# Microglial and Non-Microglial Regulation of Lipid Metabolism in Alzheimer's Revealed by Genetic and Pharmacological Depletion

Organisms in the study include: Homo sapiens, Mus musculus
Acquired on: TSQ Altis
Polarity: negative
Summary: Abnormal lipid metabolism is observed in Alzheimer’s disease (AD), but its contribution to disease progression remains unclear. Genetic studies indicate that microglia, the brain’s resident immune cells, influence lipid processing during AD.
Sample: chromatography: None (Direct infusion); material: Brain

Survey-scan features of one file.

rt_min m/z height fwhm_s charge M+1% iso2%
0.05 742.5 4.2e4 6 - - -
0.05 994.9 2.8e4 2 - - -
0.07 631.1 3.0e4 6 - - -
0.08 827.2 3.2e4 2 - - -
0.08 793.1 2.8e4 6 - - -
0.09 773.0 4.4e4 3 - - -
0.09 803.8 3.7e4 6 - - -
0.09 974.6 2.6e4 4 - - -
0.11 800.0 2.0e4 3 - - -
0.12 749.1 5.6e4 5 - - -
0.12 631.7 4.7e4 7 - - -
0.12 637.6 4.5e4 6 - - -
0.12 696.3 3.9e4 6 - - -
0.12 852.2 3.8e4 6 - - -
0.12 828.4 3.0e4 6 - - -
0.13 659.5 6.6e4 10 - - -
0.13 922.0 5.9e4 9 - - -
0.13 849.2 3.7e4 9 - - -
0.15 974.2 6.4e4 3 1 63 -
0.15 996.9 5.9e4 4 - - -
0.15 926.7 4.9e4 8 - - -
0.15 993.8 4.9e4 6 - - -
0.15 980.0 4.9e4 9 - - -
0.15 959.8 4.7e4 8 - - -
0.15 999.0 4.6e4 6 - - -
0.15 874.0 3.8e4 5 - - -
0.16 739.6 1.4e5 10 - - -
0.16 815.3 1.2e5 5 - - -
0.16 825.4 1.1e5 5 - - -
0.16 846.3 1.0e5 3 - - -
0.16 753.4 8.7e4 6 - - -
0.16 951.5 8.7e4 5 1 91 -
0.16 908.8 8.6e4 4 - - -
0.16 890.3 8.6e4 6 - - -
0.16 936.7 8.5e4 14 - - -
0.16 628.9 8.2e4 46 - - -
0.16 930.0 8.2e4 5 - - -
0.16 691.8 8.1e4 6 - - -
0.16 853.1 8.0e4 5 - - -
0.16 781.1 8.0e4 5 - - -
